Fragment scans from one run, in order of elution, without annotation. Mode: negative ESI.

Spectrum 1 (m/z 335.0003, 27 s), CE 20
{104.9931, 100}; {116.9880, 88}; {117.0100, 8}; {118.9901, 31}; {126.9452, 13}; {132.9893, 34}; {138.0971, 12}; {149.9185, 10}; {153.1927, 18}; {178.1561, 6};
{188.9881, 77}; {191.0130, 45}; {232.2575, 9}; {265.0963, 7}; {265.2836, 21}; {277.1233, 6}; {281.2769, 8}; {289.8115, 7}; {313.1012, 7}; {315.9149, 7};
{318.8569, 7}; {323.2300, 15}

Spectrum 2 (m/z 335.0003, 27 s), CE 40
{108.9891, 32}; {121.1106, 14}; {121.9760, 5}; {122.0959, 7}; {138.1053, 6}; {151.1299, 10}; {155.0129, 100}; {160.8246, 5}; {160.9657, 5}; {162.0571, 8};
{162.8025, 5}; {169.0080, 39}; {170.9252, 6}; {174.8520, 6}; {216.9865, 67}; {220.0297, 8}; {225.7391, 7}; {237.0292, 6}; {262.8768, 5}; {280.9913, 6};
{287.7923, 5}; {322.7262, 7}

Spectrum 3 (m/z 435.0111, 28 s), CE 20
{106.0359, 35}; {133.8606, 6}; {140.8165, 5}; {147.9667, 11}; {147.9929, 100}; {186.9951, 25}; {218.9845, 57}; {238.9914, 40}; {242.9537, 6}; {275.1705, 9};
{309.8451, 7}; {310.9965, 24}; {334.9680, 46}; {347.0049, 29}; {374.9881, 26}; {381.9403, 6}; {382.6539, 6}; {388.1757, 6}; {389.2107, 21}; {394.9716, 24};
{407.8520, 5}; {424.0320, 5}

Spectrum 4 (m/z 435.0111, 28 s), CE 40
{132.9935, 38}; {165.0003, 7}; {168.8742, 19}; {198.9956, 85}; {202.9586, 7}; {209.7607, 7}; {214.9914, 58}; {220.9987, 100}; {221.0262, 13}; {221.0571, 6};
{223.0013, 65}; {235.9920, 67}; {240.9810, 21}; {247.0184, 27}; {299.0957, 7}; {306.9798, 38}; {354.1266, 36}; {356.0191, 15}; {359.7744, 14}; {411.1446, 9};
{412.8170, 16}; {423.0589, 6}

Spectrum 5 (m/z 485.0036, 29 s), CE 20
{132.1525, 16}; {132.8292, 16}; {150.9376, 10}; {166.0463, 51}; {183.1363, 64}; {186.9760, 10}; {189.0117, 68}; {262.7411, 100}; {281.0219, 86}; {300.9873, 74};
{302.9872, 68}; {315.9767, 97}; {318.9797, 40}; {327.3885, 70}; {339.0068, 16}; {340.9831, 81}; {341.2618, 11}; {361.0113, 42}; {377.1380, 31}; {397.2428, 35};
{448.2075, 16}; {465.0013, 70}

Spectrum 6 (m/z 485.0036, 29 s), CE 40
{133.9371, 6}; {226.9892, 43}; {227.0204, 6}; {252.2480, 8}; {254.8944, 7}; {264.0058, 22}; {264.9894, 40}; {270.8337, 11}; {272.2719, 9}; {290.9869, 91};
{294.9797, 23}; {344.3668, 6}; {356.9726, 100}; {380.9922, 15}; {392.7029, 7}; {394.2891, 8}; {427.4467, 8}; {451.0457, 9}; {462.8068, 19}; {468.3616, 32};
{468.3913, 7}; {471.1035, 12}

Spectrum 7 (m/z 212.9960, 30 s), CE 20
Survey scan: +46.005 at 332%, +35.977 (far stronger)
{118.9773, 5}; {120.0340, 5}; {121.0455, 6}; {126.9659, 4}; {144.9892, 100}; {145.0421, 4}; {159.9044, 4}; {161.9756, 5}; {162.1058, 10}; {164.0237, 3};
{173.8879, 5}; {178.7904, 4}; {178.9396, 5}; {180.0249, 3}; {192.1841, 4}; {200.8049, 3}; {204.2286, 4}; {209.2424, 7}

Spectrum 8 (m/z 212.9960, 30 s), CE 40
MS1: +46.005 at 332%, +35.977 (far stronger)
{101.8704, 47}; {103.0002, 100}; {103.8556, 13}; {108.9483, 16}; {112.0026, 77}; {114.8909, 19}; {123.9701, 10}; {137.9705, 9}; {141.0462, 9}; {147.8105, 11};
{147.9462, 11}; {152.0717, 12}; {154.1192, 9}; {159.8913, 13}; {162.1678, 13}; {172.1190, 12}; {172.8670, 12}; {192.1889, 13}; {194.0820, 19}; {200.8098, 33};
{207.0405, 16}; {207.0755, 12}

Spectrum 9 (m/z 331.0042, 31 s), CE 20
{133.8802, 4}; {154.8756, 6}; {165.0537, 5}; {165.0905, 64}; {175.0905, 5}; {183.2149, 4}; {185.9221, 5}; {186.8952, 5}; {206.8004, 5}; {206.9873, 60};
{208.0873, 4}; {230.0164, 4}; {234.8717, 4}; {239.9285, 4}; {245.0026, 100}; {250.7814, 5}; {253.2706, 5}; {259.8136, 8}; {262.9219, 7}; {271.1926, 99};
{281.7377, 8}; {303.9858, 4}

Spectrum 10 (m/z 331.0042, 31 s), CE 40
{101.9160, 5}; {112.0905, 4}; {127.0588, 6}; {128.9967, 100}; {164.1885, 5}; {184.8159, 14}; {191.0305, 93}; {194.8005, 4}; {199.1992, 6}; {202.9884, 7};
{212.2303, 5}; {214.7870, 4}; {229.8055, 6}; {242.1740, 4}; {254.1567, 7}; {256.7229, 5}; {266.0958, 5}; {277.2853, 6}; {281.8002, 4}; {290.9818, 15};
{292.0486, 4}; {313.9651, 4}

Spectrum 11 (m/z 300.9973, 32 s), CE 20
{121.9154, 5}; {122.0728, 11}; {149.0215, 76}; {155.8159, 10}; {162.1412, 13}; {167.8303, 11}; {178.8141, 7}; {190.9042, 8}; {195.8695, 5}; {199.0401, 5};
{216.9887, 55}; {220.0658, 8}; {221.1760, 8}; {221.2329, 7}; {232.9855, 100}; {242.0170, 14}; {242.1523, 8}; {244.2397, 8}; {252.9774, 5}; {262.1445, 5};
{281.7320, 14}; {291.6982, 5}

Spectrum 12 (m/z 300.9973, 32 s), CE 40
{100.8518, 10}; {121.1641, 18}; {142.9104, 11}; {143.0767, 15}; {145.9227, 59}; {160.1111, 18}; {170.8298, 19}; {187.0948, 22}; {204.1243, 18}; {204.9844, 100};
{210.7589, 10}; {218.1411, 10}; {222.1181, 28}; {225.0762, 26}; {234.0732, 20}; {242.0658, 22}; {256.9136, 18}; {257.0749, 10}; {258.8842, 16}; {270.8563, 11};
{285.6906, 17}; {297.2226, 32}

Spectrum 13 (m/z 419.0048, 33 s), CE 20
{140.0199, 8}; {142.9731, 61}; {184.2335, 6}; {211.0124, 96}; {216.9898, 63}; {230.1957, 24}; {236.0026, 10}; {255.0016, 100}; {280.9990, 98}; {282.2330, 7};
{287.0497, 7}; {291.0041, 72}; {292.1913, 7}; {310.9783, 12}; {338.9802, 59}; {339.7424, 8}; {360.9233, 7}; {372.8064, 29}; {379.2270, 18}; {391.1763, 25};
{400.3668, 9}; {412.8712, 26}

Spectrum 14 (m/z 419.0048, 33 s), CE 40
{108.8609, 12}; {117.9104, 13}; {148.9410, 10}; {182.1114, 11}; {195.9960, 10}; {210.9793, 54}; {216.9875, 54}; {218.1719, 12}; {237.1095, 15}; {243.0094, 100};
{244.2072, 10}; {249.7968, 22}; {279.9607, 17}; {281.7261, 10}; {282.9821, 90}; {306.8050, 18}; {319.9879, 37}; {344.9218, 10}; {368.9591, 11}; {372.9503, 11};
{394.4619, 10}; {396.8683, 23}

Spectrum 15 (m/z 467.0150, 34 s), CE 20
{113.0613, 81}; {130.0110, 7}; {194.8684, 7}; {202.9922, 46}; {208.9257, 7}; {275.1133, 63}; {278.9996, 59}; {315.7975, 9}; {322.9871, 87}; {323.7240, 8};
{324.9835, 53}; {325.1768, 8}; {326.0234, 78}; {335.0122, 42}; {342.9988, 54}; {366.9801, 100}; {368.9858, 9}; {372.1112, 9}; {378.9826, 49}; {391.0249, 30};
{401.9405, 8}; {447.3172, 6}

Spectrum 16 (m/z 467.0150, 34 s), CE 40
{112.9844, 80}; {114.8580, 38}; {160.9818, 82}; {161.0407, 9}; {162.0704, 6}; {170.0808, 6}; {171.1617, 7}; {181.8832, 6}; {231.2678, 6}; {236.2537, 8};
{243.8161, 7}; {256.2723, 13}; {262.9962, 100}; {264.9256, 5}; {302.9817, 21}; {304.1302, 17}; {319.7142, 5}; {333.1617, 10}; {416.3920, 5}; {436.2119, 5};
{437.4167, 5}; {462.2192, 21}

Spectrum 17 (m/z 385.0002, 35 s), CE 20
{118.9934, 52}; {143.0098, 44}; {166.0022, 15}; {169.0044, 100}; {169.0854, 77}; {169.1571, 10}; {210.7640, 11}; {213.1277, 19}; {224.0914, 20}; {240.9879, 37};
{241.2266, 33}; {250.0167, 12}; {283.0014, 69}; {283.2628, 20}; {297.2526, 9}; {303.7261, 11}; {318.9935, 13}; {327.3437, 9}; {340.9779, 61}; {366.2328, 10};
{370.2357, 11}; {375.8966, 11}

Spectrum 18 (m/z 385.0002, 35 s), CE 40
{102.9681, 40}; {140.9977, 33}; {147.1744, 21}; {152.8401, 7}; {152.9863, 7}; {161.1378, 8}; {164.8485, 6}; {198.1465, 7}; {222.0111, 6}; {239.0837, 6};
{240.9898, 76}; {241.0217, 7}; {241.1903, 10}; {270.2559, 7}; {280.7091, 13}; {292.9449, 6}; {293.3215, 7}; {308.9955, 100}; {336.9234, 7}; {339.6586, 6};
{340.6795, 7}; {380.3722, 7}

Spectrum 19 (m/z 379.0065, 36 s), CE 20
{108.9150, 8}; {112.0479, 49}; {117.1415, 13}; {121.0379, 10}; {130.9921, 99}; {169.1036, 100}; {173.1146, 8}; {203.9998, 33}; {210.8750, 7}; {213.0288, 28};
{222.9998, 10}; {227.1621, 8}; {242.2047, 19}; {243.2735, 9}; {244.9801, 92}; {270.7305, 11}; {290.1149, 11}; {296.9919, 52}; {298.9940, 49}; {300.3687, 14};
{344.7281, 9}; {358.9835, 14}

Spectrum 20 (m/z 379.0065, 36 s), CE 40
{104.9962, 36}; {105.0134, 8}; {106.9855, 94}; {107.0077, 8}; {108.9912, 95}; {109.0345, 6}; {144.1725, 13}; {146.9883, 31}; {153.8495, 15}; {164.9922, 30};
{184.0543, 7}; {202.7669, 36}; {210.1468, 100}; {220.1125, 11}; {272.0325, 98}; {272.0650, 14}; {276.9890, 57}; {292.1318, 15}; {347.6521, 18}; {361.2664, 7};
{372.2057, 62}; {372.7473, 19}

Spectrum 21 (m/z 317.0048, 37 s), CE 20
{101.0299, 4}; {107.9015, 13}; {112.9871, 4}; {116.9953, 100}; {166.9861, 82}; {173.0914, 28}; {185.1406, 18}; {211.8860, 4}; {213.0028, 33}; {216.1073, 4};
{221.1502, 3}; {233.1857, 4}; {247.9321, 4}; {250.0528, 26}; {259.1863, 5}; {266.1223, 3}; {270.8106, 4}; {283.8015, 7}; {288.1286, 4}; {295.2240, 17};
{297.6723, 4}; {310.2604, 4}

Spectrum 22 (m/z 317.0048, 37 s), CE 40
{118.0766, 8}; {130.1696, 6}; {131.0716, 5}; {134.8278, 9}; {135.9564, 6}; {140.9965, 78}; {141.0214, 10}; {145.9437, 7}; {146.8776, 7}; {154.9889, 100};
{163.8367, 5}; {179.0094, 16}; {183.1592, 6}; {211.9821, 6}; {227.7389, 15}; {246.8001, 6}; {252.1597, 6}; {267.9631, 5}; {282.2924, 6}; {284.8861, 15};
{285.3264, 6}; {310.2308, 6}

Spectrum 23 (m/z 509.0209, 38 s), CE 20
{140.9739, 100}; {151.9088, 9}; {154.0726, 35}; {204.9862, 59}; {226.9784, 21}; {254.9999, 44}; {281.3294, 16}; {296.9797, 70}; {297.0129, 8}; {301.0102, 20};
{304.6712, 10}; {309.0051, 18}; {342.9820, 61}; {363.0270, 32}; {369.7484, 11}; {372.9967, 24}; {381.9333, 9}; {386.0073, 22}; {421.0449, 83}; {421.0846, 10};
{445.1804, 62}; {489.0243, 34}

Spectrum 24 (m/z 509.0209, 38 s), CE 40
{103.0005, 40}; {199.0951, 47}; {205.0066, 68}; {209.0017, 34}; {221.8072, 100}; {245.0195, 18}; {264.9901, 53}; {276.9858, 53}; {277.0048, 39}; {291.8531, 14};
{297.8596, 7}; {309.1601, 12}; {310.9738, 93}; {317.9264, 12}; {345.8196, 7}; {387.0217, 58}; {387.0607, 7}; {395.6572, 15}; {402.9837, 22}; {419.4411, 12};
{441.5270, 7}; {501.0959, 26}

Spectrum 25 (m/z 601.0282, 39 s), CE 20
{112.9828, 100}; {236.9925, 43}; {245.0076, 24}; {286.0090, 46}; {302.9811, 44}; {326.9873, 24}; {344.9934, 33}; {371.9771, 24}; {396.9829, 48}; {408.9853, 45};
{416.9940, 63}; {418.9720, 44}; {429.0137, 35}; {458.9872, 57}; {474.3486, 75}; {478.9810, 41}; {512.2482, 37}; {518.0544, 25}; {522.9396, 40}; {540.9941, 37};
{555.2284, 91}; {564.9664, 53}

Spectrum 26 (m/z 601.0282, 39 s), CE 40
{107.0478, 51}; {152.9962, 64}; {224.9942, 30}; {237.1819, 100}; {248.9937, 20}; {266.9865, 12}; {279.1261, 42}; {286.9851, 15}; {296.8391, 13}; {307.0144, 45};
{320.3985, 23}; {333.0030, 33}; {350.9863, 35}; {362.9677, 48}; {363.0068, 40}; {364.9842, 43}; {376.9774, 53}; {396.9869, 20}; {398.9795, 17}; {403.0199, 34};
{417.0330, 52}; {503.2845, 20}

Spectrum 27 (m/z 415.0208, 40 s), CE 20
{104.0578, 79}; {115.9292, 13}; {128.9949, 96}; {138.0971, 7}; {148.8774, 8}; {153.9987, 37}; {166.8005, 8}; {174.9376, 9}; {187.8661, 7}; {193.1783, 7};
{230.8767, 12}; {245.9915, 100}; {260.7320, 9}; {266.9698, 82}; {270.1130, 9}; {275.1244, 30}; {289.0264, 12}; {306.3788, 7}; {315.1120, 7}; {346.8519, 24};
{358.7859, 7}; {409.2504, 8}

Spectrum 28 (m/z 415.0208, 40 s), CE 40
{110.1014, 17}; {150.9334, 6}; {152.8358, 5}; {183.1363, 47}; {183.1968, 6}; {186.0074, 6}; {190.9887, 100}; {195.8015, 8}; {202.9869, 33}; {207.0004, 5};
{208.8553, 5}; {241.2065, 5}; {244.9862, 39}; {256.7296, 5}; {279.0401, 26}; {287.2142, 48}; {289.8722, 15}; {320.3549, 7}; {335.2025, 14}; {351.4090, 5};
{351.9241, 5}; {397.1842, 7}

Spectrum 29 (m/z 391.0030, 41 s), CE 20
{113.8634, 17}; {116.0754, 6}; {137.0045, 100}; {164.9959, 24}; {184.2099, 6}; {191.0376, 6}; {192.9821, 18}; {205.8116, 7}; {209.1613, 9}; {222.9583, 53};
{233.8498, 6}; {260.1836, 11}; {266.9840, 57}; {267.0164, 10}; {267.8607, 7}; {286.9895, 60}; {300.3239, 7}; {304.9802, 19}; {328.0798, 7}; {360.1273, 7};
{380.2943, 40}; {383.7633, 6}

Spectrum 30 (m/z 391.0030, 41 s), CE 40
{109.0166, 16}; {131.1194, 16}; {134.9085, 14}; {155.9765, 17}; {178.0524, 14}; {191.8661, 22}; {209.1620, 13}; {248.0908, 18}; {252.2867, 12}; {255.0019, 92};
{266.9849, 100}; {274.2080, 24}; {275.7184, 33}; {278.9790, 96}; {308.1158, 55}; {313.0116, 40}; {326.2247, 13}; {330.8438, 17}; {356.8065, 21}; {357.3320, 13};
{361.2729, 11}; {384.4447, 17}

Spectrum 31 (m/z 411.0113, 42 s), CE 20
{122.0354, 91}; {147.9710, 9}; {156.8492, 7}; {165.9131, 7}; {170.1214, 8}; {198.7709, 47}; {202.9889, 37}; {206.9659, 74}; {213.0164, 63}; {226.8321, 7};
{238.9911, 90}; {242.9902, 72}; {243.0404, 7}; {245.0282, 7}; {246.8657, 7}; {308.9930, 100}; {323.7961, 98}; {338.7295, 29}; {347.3863, 12}; {367.0186, 46};
{392.9953, 76}; {411.0084, 96}

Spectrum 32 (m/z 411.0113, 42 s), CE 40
{108.9985, 13}; {132.9899, 100}; {133.1458, 33}; {143.0109, 51}; {164.9448, 9}; {173.0682, 10}; {173.1917, 10}; {180.8702, 9}; {195.0823, 19}; {216.9821, 41};
{226.8583, 11}; {241.7846, 12}; {246.1724, 11}; {251.0138, 99}; {302.8595, 27}; {327.7209, 16}; {348.8264, 9}; {353.7069, 9}; {365.1994, 14}; {369.2263, 9};
{376.0517, 29}; {395.3668, 10}

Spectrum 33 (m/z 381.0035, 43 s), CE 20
{104.9568, 12}; {131.8629, 10}; {159.9748, 9}; {199.0008, 59}; {234.9779, 99}; {238.9908, 100}; {250.0991, 9}; {255.1220, 11}; {261.3177, 9}; {261.9587, 14};
{280.9556, 65}; {280.9777, 82}; {289.8066, 9}; {297.1687, 8}; {308.0668, 11}; {323.7990, 12}; {332.9787, 94}; {340.7376, 32}; {341.0013, 59}; {346.8358, 14};
{371.6888, 12}; {375.4250, 10}

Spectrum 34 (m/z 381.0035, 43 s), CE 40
{107.1228, 10}; {107.9484, 9}; {109.0566, 13}; {112.0469, 100}; {115.9032, 55}; {119.8384, 64}; {126.0770, 10}; {133.1777, 10}; {176.2016, 12}; {183.0980, 13};
{186.8096, 15}; {191.1522, 14}; {207.9068, 14}; {241.0931, 14}; {263.9489, 19}; {279.0191, 13}; {292.2507, 14}; {295.3137, 10}; {329.7065, 14}; {338.1286, 12};
{372.1118, 11}; {374.3075, 9}

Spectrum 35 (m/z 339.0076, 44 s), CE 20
{107.1426, 6}; {126.0927, 6}; {127.0002, 100}; {141.8638, 8}; {184.0920, 7}; {188.9923, 6}; {206.0511, 6}; {212.7523, 25}; {216.0639, 31}; {224.1383, 9};
{233.1546, 45}; {242.2065, 7}; {256.8687, 7}; {260.9407, 27}; {278.9876, 57}; {286.7279, 7}; {303.3506, 8}; {316.3352, 12}; {325.1793, 8}; {329.8173, 33};
{330.9818, 14}; {334.3819, 6}

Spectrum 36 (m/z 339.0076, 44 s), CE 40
{113.0759, 40}; {114.0948, 44}; {114.8872, 44}; {119.0267, 40}; {129.9080, 44}; {138.0603, 58}; {146.1328, 35}; {158.1945, 40}; {160.0232, 53}; {176.8298, 35};
{180.0809, 41}; {191.2310, 36}; {203.1868, 100}; {210.7640, 93}; {222.8026, 40}; {224.9666, 80}; {235.8905, 35}; {241.2173, 44}; {248.7707, 40}; {265.7538, 35};
{291.2536, 37}; {336.1963, 53}

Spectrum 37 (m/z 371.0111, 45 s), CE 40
{105.9647, 4}; {128.0443, 5}; {130.1339, 6}; {135.1226, 5}; {155.9881, 54}; {178.9933, 46}; {186.0596, 7}; {187.1376, 6}; {201.9001, 6}; {216.7619, 5};
{216.9900, 88}; {225.9903, 100}; {226.0217, 10}; {242.2660, 4}; {254.2187, 92}; {275.8457, 5}; {276.7703, 7}; {293.2863, 39}; {295.0867, 4}; {357.1743, 4};
{357.3189, 5}; {365.7805, 13}

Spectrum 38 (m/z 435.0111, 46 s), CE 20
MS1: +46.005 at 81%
{115.8731, 7}; {124.9553, 7}; {209.1368, 8}; {211.0010, 62}; {216.9863, 35}; {226.9899, 54}; {240.1817, 6}; {242.1866, 91}; {252.2315, 16}; {268.9986, 100};
{276.3367, 6}; {291.0026, 98}; {306.9753, 21}; {306.9996, 7}; {310.3839, 6}; {334.9953, 23}; {381.8518, 18}; {396.9668, 74}; {410.2084, 20}; {411.8781, 7};
{415.2435, 16}; {420.3245, 8}

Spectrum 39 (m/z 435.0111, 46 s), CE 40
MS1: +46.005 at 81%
{102.0910, 6}; {127.8595, 13}; {144.0139, 5}; {173.0245, 21}; {189.9297, 5}; {204.9892, 50}; {214.9926, 31}; {216.9883, 46}; {240.9697, 88}; {247.0023, 15};
{258.0457, 5}; {284.9742, 17}; {285.1286, 19}; {303.0211, 60}; {326.9837, 39}; {332.2044, 6}; {354.9781, 100}; {369.7141, 5}; {381.3910, 36}; {390.7989, 52};
{408.3506, 16}; {428.6983, 7}

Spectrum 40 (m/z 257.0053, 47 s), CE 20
{111.1139, 6}; {111.1303, 7}; {124.8632, 9}; {126.1348, 6}; {149.8854, 8}; {152.0417, 9}; {153.8216, 7}; {162.8902, 8}; {174.0520, 8}; {183.1404, 7};
{184.0165, 11}; {190.7985, 8}; {196.8585, 9}; {198.0065, 7}; {203.0676, 11}; {218.9929, 9}; {224.7945, 11}; {227.1988, 16}; {229.2682, 6}; {239.1599, 100};
{242.7912, 7}; {246.8548, 8}

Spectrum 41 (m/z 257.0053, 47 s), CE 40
{102.1197, 10}; {111.0993, 16}; {113.8907, 18}; {120.1178, 22}; {130.8926, 9}; {134.0538, 11}; {140.9926, 100}; {145.8762, 16}; {146.8734, 14}; {149.1405, 9};
{163.8679, 20}; {166.0067, 32}; {185.9932, 12}; {201.2478, 10}; {206.1709, 11}; {208.8353, 15}; {209.9118, 15}; {223.1192, 15}; {249.9165, 11}; {250.0773, 11};
{250.8640, 11}; {252.7504, 10}

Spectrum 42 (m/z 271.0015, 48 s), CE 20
{110.0974, 27}; {120.0492, 64}; {120.0759, 77}; {123.9620, 27}; {142.9519, 23}; {158.1595, 36}; {171.1480, 32}; {174.8980, 38}; {188.1473, 27}; {195.7845, 27};
{200.2190, 32}; {203.1269, 41}; {204.9049, 82}; {206.1210, 100}; {209.7607, 54}; {223.9978, 50}; {230.7710, 59}; {232.0880, 41}; {233.7913, 36}; {237.9561, 42};
{243.2573, 32}; {252.8060, 41}

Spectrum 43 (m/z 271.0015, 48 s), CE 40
{102.1091, 8}; {112.0099, 20}; {112.1093, 5}; {114.9692, 17}; {115.8835, 5}; {121.8934, 10}; {129.9568, 9}; {139.1477, 10}; {150.9505, 9}; {162.9935, 100};
{167.1907, 6}; {170.8207, 9}; {174.9995, 5}; {188.9493, 10}; {195.9668, 15}; {201.2238, 15}; {215.0914, 7}; {219.8642, 7}; {233.0211, 6}; {246.8001, 19};
{258.9569, 12}; {260.8121, 5}

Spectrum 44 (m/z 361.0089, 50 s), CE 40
{101.8739, 4}; {104.9914, 97}; {105.0304, 5}; {120.9385, 7}; {131.0103, 100}; {131.0414, 8}; {167.2182, 3}; {167.9880, 6}; {177.2091, 6}; {185.0003, 42};
{201.0365, 4}; {212.9958, 45}; {217.0932, 29}; {241.9252, 4}; {250.9912, 30}; {267.1021, 53}; {267.8038, 6}; {277.1522, 3}; {278.7463, 3}; {303.8143, 4};
{304.7683, 7}; {336.7256, 3}

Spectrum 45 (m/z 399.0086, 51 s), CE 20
{118.9926, 72}; {122.0578, 7}; {130.0508, 36}; {159.0056, 36}; {185.9078, 26}; {202.9885, 50}; {214.9887, 25}; {228.9841, 14}; {234.9947, 30}; {254.0323, 8};
{266.9843, 13}; {278.1441, 11}; {290.9814, 38}; {309.9875, 36}; {314.9824, 60}; {318.9808, 100}; {321.2406, 30}; {327.2492, 39}; {334.3819, 9}; {339.0061, 15};
{370.6846, 29}; {390.4188, 17}

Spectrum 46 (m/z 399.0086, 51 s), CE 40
{102.9979, 74}; {106.0241, 4}; {140.9978, 100}; {156.9913, 55}; {157.0173, 8}; {180.9585, 6}; {197.9969, 18}; {208.0773, 5}; {218.8657, 10}; {228.7737, 4};
{235.0010, 30}; {249.9342, 5}; {267.0078, 6}; {269.8102, 6}; {305.6855, 4}; {307.0365, 26}; {327.7400, 5}; {329.3909, 8}; {337.0510, 5}; {344.8508, 6};
{350.8474, 42}; {382.4362, 6}

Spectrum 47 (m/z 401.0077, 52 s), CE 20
{115.0736, 6}; {122.8770, 7}; {130.8642, 5}; {152.9902, 6}; {153.1841, 5}; {155.1397, 10}; {171.0427, 49}; {189.9016, 8}; {215.1652, 66}; {240.1763, 8};
{248.9949, 25}; {252.9939, 38}; {256.9857, 17}; {263.0178, 46}; {267.0024, 42}; {272.9985, 57}; {300.9866, 15}; {303.9676, 21}; {329.0005, 26}; {348.1626, 100};
{348.2357, 6}; {352.6680, 5}

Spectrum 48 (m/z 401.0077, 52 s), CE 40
{110.9271, 13}; {140.9930, 40}; {146.1832, 7}; {177.0610, 7}; {203.1766, 6}; {228.9852, 18}; {239.0031, 12}; {250.9924, 73}; {260.1724, 6}; {263.7907, 14};
{264.1846, 100}; {268.1680, 6}; {286.1021, 5}; {293.8159, 8}; {317.9425, 6}; {319.8075, 6}; {323.3460, 29}; {328.8674, 6}; {345.7876, 5}; {367.1183, 16};
{377.7323, 6}; {397.6791, 5}

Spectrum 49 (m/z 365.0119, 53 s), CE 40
{109.0288, 100}; {167.0143, 40}; {178.9930, 49}; {186.8191, 7}; {203.8156, 6}; {217.0641, 6}; {227.7599, 6}; {227.8334, 10}; {228.2371, 6}; {243.1697, 15};
{267.8550, 7}; {282.1661, 8}; {301.6686, 6}; {317.1643, 9}; {333.3655, 25}; {336.9514, 9}; {337.8366, 10}; {340.2500, 8}; {341.3817, 7}; {344.6959, 7};
{355.6712, 7}; {362.1259, 9}

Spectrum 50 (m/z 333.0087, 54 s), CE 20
{118.0539, 5}; {118.8864, 5}; {132.0007, 12}; {149.0174, 5}; {165.8365, 8}; {171.0120, 98}; {174.0714, 6}; {183.1309, 5}; {186.9957, 60}; {187.0473, 6};
{188.9978, 100}; {194.9854, 54}; {206.9754, 5}; {216.9616, 9}; {217.9967, 44}; {235.0369, 11}; {237.0506, 5}; {272.9790, 39}; {292.2566, 5}; {302.2184, 6};
{316.2856, 7}; {326.2435, 13}

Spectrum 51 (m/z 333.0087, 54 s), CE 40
{101.9390, 5}; {125.9931, 85}; {137.8521, 5}; {152.9347, 5}; {176.9921, 100}; {177.0333, 7}; {184.1962, 10}; {194.9855, 88}; {202.9933, 39}; {216.9872, 7};
{217.7511, 14}; {218.8503, 7}; {221.1140, 5}; {225.7559, 11}; {232.0197, 13}; {235.0636, 13}; {239.1593, 22}; {242.2010, 5}; {258.8450, 5}; {265.9228, 7};
{276.2791, 46}; {282.7307, 7}

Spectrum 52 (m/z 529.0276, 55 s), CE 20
{109.0245, 29}; {132.9757, 81}; {164.9966, 64}; {255.0031, 100}; {279.0074, 21}; {286.1432, 40}; {288.9878, 46}; {291.0455, 43}; {294.9825, 64}; {305.0178, 58};
{331.3814, 24}; {331.9895, 40}; {334.9867, 24}; {337.0132, 43}; {347.0818, 56}; {385.0014, 51}; {405.0062, 17}; {452.8581, 42}; {465.0841, 40}; {490.9738, 87};
{500.1616, 15}; {511.0365, 58}

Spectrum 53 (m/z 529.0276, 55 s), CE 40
{111.0251, 94}; {116.9920, 56}; {133.1617, 13}; {199.9240, 8}; {205.8067, 9}; {206.9867, 57}; {212.9992, 50}; {214.9908, 49}; {221.2433, 8}; {226.8738, 9};
{277.0756, 13}; {283.1108, 13}; {285.0105, 88}; {286.9787, 97}; {287.0256, 8}; {295.2542, 9}; {305.0192, 100}; {332.7378, 65}; {339.2874, 56}; {385.0516, 18};
{389.0063, 46}; {449.3707, 17}

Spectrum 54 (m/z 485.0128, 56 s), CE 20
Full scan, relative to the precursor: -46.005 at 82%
{116.9815, 27}; {146.0824, 14}; {155.0118, 57}; {227.1704, 20}; {248.9648, 78}; {253.0274, 38}; {268.9887, 32}; {274.9889, 12}; {280.9743, 86}; {284.9987, 49};
{292.9116, 12}; {301.9992, 68}; {313.0051, 63}; {317.0051, 83}; {320.9974, 57}; {328.9890, 30}; {340.7376, 35}; {366.9791, 100}; {372.0375, 20}; {382.3611, 94};
{384.9938, 62}; {417.0117, 89}

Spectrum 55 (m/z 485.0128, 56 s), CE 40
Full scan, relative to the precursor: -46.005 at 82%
{161.0949, 58}; {182.2288, 13}; {190.9955, 16}; {192.9939, 97}; {197.0634, 10}; {205.8316, 15}; {248.9939, 77}; {261.1547, 11}; {275.9150, 9}; {277.2317, 10};
{280.2837, 12}; {294.9374, 32}; {297.8356, 12}; {312.0080, 100}; {335.2605, 27}; {340.9759, 24}; {362.8871, 11}; {370.0425, 70}; {380.9014, 9}; {381.3628, 11};
{411.3598, 11}; {419.0851, 17}

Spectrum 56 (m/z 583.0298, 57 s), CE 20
{113.0603, 75}; {132.9903, 38}; {160.9897, 56}; {169.0850, 43}; {207.0610, 73}; {214.9930, 81}; {233.0008, 70}; {237.0019, 72}; {277.0077, 37}; {282.9947, 48};
{296.2227, 59}; {309.7107, 33}; {326.9862, 62}; {340.9740, 74}; {370.9942, 80}; {382.9941, 49}; {391.9753, 81}; {399.0047, 100}; {459.0346, 35}; {479.0353, 33};
{495.4299, 63}; {566.0145, 37}

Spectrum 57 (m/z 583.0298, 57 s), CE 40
{144.9893, 30}; {154.9906, 52}; {222.9195, 100}; {226.9912, 17}; {232.9814, 88}; {234.8291, 15}; {237.0196, 52}; {250.9944, 57}; {257.0238, 92}; {287.0228, 24};
{297.2646, 17}; {303.9925, 17}; {313.0267, 21}; {334.9869, 28}; {339.0032, 93}; {350.2114, 21}; {352.9836, 77}; {359.1265, 19}; {369.0127, 32}; {375.0027, 28};
{399.0056, 33}; {419.0167, 49}

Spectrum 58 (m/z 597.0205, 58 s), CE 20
{116.9923, 58}; {120.9938, 100}; {125.0583, 70}; {127.8517, 18}; {137.0174, 75}; {144.9901, 51}; {191.0156, 57}; {236.9867, 33}; {261.0721, 59}; {304.9618, 35};
{350.8007, 41}; {373.0106, 24}; {388.0598, 50}; {418.9713, 18}; {471.0309, 98}; {473.0000, 63}; {483.3714, 45}; {537.3758, 25}; {550.5176, 84}; {553.4531, 47};
{573.7115, 24}; {576.9818, 26}

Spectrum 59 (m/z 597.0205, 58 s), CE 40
{164.9848, 36}; {200.9907, 76}; {204.9873, 35}; {215.2346, 20}; {272.9939, 100}; {290.9857, 53}; {294.2738, 19}; {326.0298, 70}; {326.9789, 51}; {328.9746, 32};
{344.7215, 19}; {347.0013, 64}; {353.0160, 50}; {355.0110, 33}; {365.3425, 19}; {379.9832, 48}; {384.9696, 23}; {389.9730, 60}; {396.9862, 44}; {436.9664, 56};
{534.4209, 26}; {538.9796, 34}

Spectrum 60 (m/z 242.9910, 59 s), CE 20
{104.9957, 100}; {109.8714, 5}; {120.0114, 8}; {126.9962, 43}; {139.1289, 14}; {157.1554, 5}; {163.8412, 4}; {165.8409, 9}; {171.1298, 6}; {177.8298, 4};
{188.0090, 5}; {191.1828, 4}; {193.1443, 5}; {203.2064, 3}; {204.2286, 4}; {212.2606, 4}; {217.0767, 4}; {227.8229, 5}; {234.8397, 3}; {236.1308, 4};
{238.9655, 3}; {239.7777, 3}

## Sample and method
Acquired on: Agilent 6560 Ion Mobility
Method: negative mode, DDA, reversed phase lipidomics
Run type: pooled QC
Sample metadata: material: Kidney; chromatography: Reversed phase; Thermo Hypersil GOLD aQ (100 x 2.1mm,1.9um)
Dataset: Hypertonic stress promotes intracellular lipid accumulation via glutamine anaplerosis
